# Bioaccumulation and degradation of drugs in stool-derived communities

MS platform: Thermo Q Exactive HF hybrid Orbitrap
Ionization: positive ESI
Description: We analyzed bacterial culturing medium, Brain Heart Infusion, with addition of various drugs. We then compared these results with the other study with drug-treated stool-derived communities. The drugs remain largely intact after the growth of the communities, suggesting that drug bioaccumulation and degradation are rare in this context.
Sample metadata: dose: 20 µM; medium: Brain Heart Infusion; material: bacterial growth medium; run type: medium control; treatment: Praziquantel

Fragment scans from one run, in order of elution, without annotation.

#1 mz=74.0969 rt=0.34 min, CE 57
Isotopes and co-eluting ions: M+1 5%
50.443 2
60.011 2
74.097 100

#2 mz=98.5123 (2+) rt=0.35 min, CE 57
53.222 5
55.935 27
56.943 100
57.935 12
57.943 6
72.938 73
73.939 8
77.903 5
87.005 23
90.948 29
113.964 21
131.975 14
134.208 6
136.151 5

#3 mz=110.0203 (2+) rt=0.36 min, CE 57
72.938 11
81.678 7
87.005 100
90.948 9
96.010 17
113.964 34
131.975 24
159.698 7

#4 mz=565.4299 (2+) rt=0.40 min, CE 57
81.070 30
85.102 22
95.086 40
146.975 22
164.985 57
267.268 38
341.305 100
357.210 36
375.218 24
386.275 35
413.235 45
431.245 32
487.272 26
505.283 37

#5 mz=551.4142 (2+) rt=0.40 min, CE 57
81.070 39
85.102 35
90.948 36
95.086 60
146.974 33
164.985 87
267.268 37
313.274 53
341.305 100
357.208 46
413.235 45
431.246 39
487.272 29
505.283 39

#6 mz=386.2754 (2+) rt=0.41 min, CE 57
57.070 100
70.958 58
71.086 56
72.937 47
74.097 39
81.070 33
85.102 36
95.086 32
102.012 69
146.974 42
160.995 44
164.985 74
431.248 91
487.274 28

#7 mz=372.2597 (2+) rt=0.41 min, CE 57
57.070 87
67.055 35
70.958 45
71.086 59
72.938 39
85.102 29
90.948 27
95.086 56
146.974 30
164.985 100
239.021 28
313.274 33
403.214 62
431.246 58

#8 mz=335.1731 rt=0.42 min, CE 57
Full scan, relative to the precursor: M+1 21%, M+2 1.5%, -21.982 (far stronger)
335.080 1
335.173 100
335.295 1

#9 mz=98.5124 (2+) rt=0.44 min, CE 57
55.935 29
56.943 100
62.853 8
66.580 8
70.066 10
72.938 77
73.938 10
80.323 10
87.005 18
90.948 31
93.588 10
113.964 17
125.134 9
131.974 11

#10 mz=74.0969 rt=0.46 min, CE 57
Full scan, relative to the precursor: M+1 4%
56.050 2
57.034 1
57.070 1
74.097 100

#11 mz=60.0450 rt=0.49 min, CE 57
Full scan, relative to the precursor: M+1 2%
60.045 100
60.081 2

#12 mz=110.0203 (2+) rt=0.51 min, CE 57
55.055 16
65.039 18
67.042 74
72.938 7
80.050 22
82.066 100
87.004 38
92.050 8
96.010 9
112.040 25
113.964 12

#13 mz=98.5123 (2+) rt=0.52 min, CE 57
55.055 30
55.935 32
56.943 89
57.935 14
57.943 9
62.044 7
70.066 34
72.938 100
87.005 23
90.948 32
108.959 9
113.964 27
131.975 19
191.118 7

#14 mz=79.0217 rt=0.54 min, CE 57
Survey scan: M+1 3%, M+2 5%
61.011 23
62.019 7
62.990 4
63.998 100
79.022 95

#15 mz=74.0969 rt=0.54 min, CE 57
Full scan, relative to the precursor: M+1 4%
56.050 2
57.034 1
57.070 2
74.097 100

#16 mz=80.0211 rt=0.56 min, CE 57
59.967 1
61.011 1
62.011 11
62.015 29
62.991 3
63.018 3
63.022 9
63.998 66
64.998 43
65.002 54
80.021 25
80.025 100

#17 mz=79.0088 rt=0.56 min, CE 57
61.011 24
62.019 8
62.991 4
63.998 100

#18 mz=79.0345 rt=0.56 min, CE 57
61.011 23
62.019 7
62.990 4
63.998 100

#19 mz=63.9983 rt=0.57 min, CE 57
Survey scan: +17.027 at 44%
57.407 1
59.967 7
63.998 100

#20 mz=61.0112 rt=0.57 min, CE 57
59.967 4
59.970 1
61.011 100

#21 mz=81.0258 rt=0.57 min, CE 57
63.007 24
64.015 8
64.986 4
65.994 100

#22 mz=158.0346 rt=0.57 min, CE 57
61.011 7
62.011 2
62.015 4
63.998 31
64.998 5
65.002 9
79.022 100
80.021 18
80.025 63
94.066 3
95.050 8
140.053 7
140.071 3
141.001 3

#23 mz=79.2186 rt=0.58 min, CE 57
61.011 23
62.019 7
62.991 3
63.998 100

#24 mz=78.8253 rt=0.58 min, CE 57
61.011 24
62.019 7
62.991 4
63.998 100

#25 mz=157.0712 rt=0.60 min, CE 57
61.011 6
62.019 2
63.998 23
79.022 100

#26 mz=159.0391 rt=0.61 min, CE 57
51.077 1
61.011 6
62.019 1
62.991 1
63.007 6
63.998 21
65.994 22
79.022 100
80.025 2
81.017 99

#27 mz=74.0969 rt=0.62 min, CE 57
56.050 1
57.071 1
74.097 100

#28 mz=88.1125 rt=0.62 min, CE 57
58.040 5
70.066 13
88.113 100

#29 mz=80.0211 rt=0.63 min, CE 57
61.011 1
62.011 15
62.015 42
62.990 4
63.018 5
63.022 13
63.998 100
64.998 65
65.002 84
80.021 38

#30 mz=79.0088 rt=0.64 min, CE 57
61.011 23
62.019 7
62.991 4
63.998 100

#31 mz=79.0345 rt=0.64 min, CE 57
61.011 22
62.019 7
62.991 4
63.998 100

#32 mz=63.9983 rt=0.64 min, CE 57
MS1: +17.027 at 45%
55.215 2
56.308 3
59.967 8
63.998 100

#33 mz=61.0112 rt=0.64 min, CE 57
53.433 1
56.111 1
58.699 1
61.011 100

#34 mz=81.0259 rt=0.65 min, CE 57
61.011 1
63.007 23
64.015 8
64.986 4
65.994 100

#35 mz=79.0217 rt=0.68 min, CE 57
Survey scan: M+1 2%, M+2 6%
61.011 23
62.019 7
62.991 4
63.998 100
79.022 92

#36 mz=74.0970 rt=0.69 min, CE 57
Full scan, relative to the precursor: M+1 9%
56.050 1
57.071 1
74.097 100

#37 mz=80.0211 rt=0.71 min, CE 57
61.011 1
62.011 10
62.015 26
62.990 2
63.018 3
63.022 7
63.998 63
64.998 41
65.002 55
80.021 27
80.025 100

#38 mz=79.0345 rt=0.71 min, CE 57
61.011 24
62.019 7
62.991 4
63.998 100

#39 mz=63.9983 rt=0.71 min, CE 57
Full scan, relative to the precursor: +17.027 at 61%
55.302 2
59.967 11
63.998 100

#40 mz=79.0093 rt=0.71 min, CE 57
61.011 23
62.019 7
62.991 4
63.998 100

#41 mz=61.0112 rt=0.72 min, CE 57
51.645 1
52.468 1
61.011 100

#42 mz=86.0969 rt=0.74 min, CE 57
68.050 15
69.034 100
69.070 12
86.097 18

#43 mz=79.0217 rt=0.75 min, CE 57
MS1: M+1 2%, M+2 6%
61.011 23
62.019 7
62.991 4
63.998 100
79.022 93

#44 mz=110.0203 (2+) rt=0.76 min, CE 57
58.070 26
65.039 10
67.042 21
72.937 8
80.049 7
82.065 28
82.070 15
87.004 50
92.050 11
96.010 6
100.081 100
112.039 9
113.964 15
131.974 8

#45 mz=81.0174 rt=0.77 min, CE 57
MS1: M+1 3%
63.007 23
64.015 7
64.986 4
65.994 100
81.017 96

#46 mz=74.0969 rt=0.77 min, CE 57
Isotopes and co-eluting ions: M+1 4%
56.050 1
57.071 1
74.097 100

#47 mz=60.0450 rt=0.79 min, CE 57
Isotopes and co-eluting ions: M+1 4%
60.045 100
60.081 2

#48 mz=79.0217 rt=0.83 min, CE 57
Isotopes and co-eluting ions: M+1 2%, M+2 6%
61.011 23
62.019 7
62.991 4
63.998 100
79.022 91

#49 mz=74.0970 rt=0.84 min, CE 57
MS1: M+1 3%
56.050 1
57.071 1
74.097 100

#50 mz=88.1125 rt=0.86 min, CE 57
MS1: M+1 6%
60.081 4
70.066 8
71.050 3
80.007 3
88.113 100

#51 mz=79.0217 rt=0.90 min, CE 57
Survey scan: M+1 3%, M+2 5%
61.011 24
62.019 7
62.991 4
63.998 100
79.022 88

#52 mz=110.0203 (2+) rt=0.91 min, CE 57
63.158 11
71.354 8
72.938 16
73.590 9
77.999 9
82.066 12
87.004 100
96.010 18
100.081 17
113.964 35
131.975 19
216.077 10

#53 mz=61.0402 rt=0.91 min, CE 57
61.011 4
61.040 100

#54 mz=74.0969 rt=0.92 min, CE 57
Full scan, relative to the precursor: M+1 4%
56.050 1
57.034 1
57.070 1
74.097 100

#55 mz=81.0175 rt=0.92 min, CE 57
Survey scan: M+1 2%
63.007 22
64.015 7
64.986 4
65.994 100
81.018 95

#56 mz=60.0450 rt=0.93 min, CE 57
60.045 100
60.081 3

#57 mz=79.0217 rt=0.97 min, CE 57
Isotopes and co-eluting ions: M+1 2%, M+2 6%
61.011 23
62.019 7
62.991 3
63.998 100
79.022 93

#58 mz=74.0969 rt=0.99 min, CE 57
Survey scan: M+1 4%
56.050 1
57.034 1
57.070 1
74.097 100

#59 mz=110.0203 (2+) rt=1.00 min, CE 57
56.411 12
67.042 18
67.384 12
72.551 13
72.938 18
82.066 28
87.005 100
92.393 12
96.010 30
113.964 40
131.975 35

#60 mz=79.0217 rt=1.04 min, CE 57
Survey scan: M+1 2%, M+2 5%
61.011 23
62.019 7
62.990 4
63.998 100
79.022 97
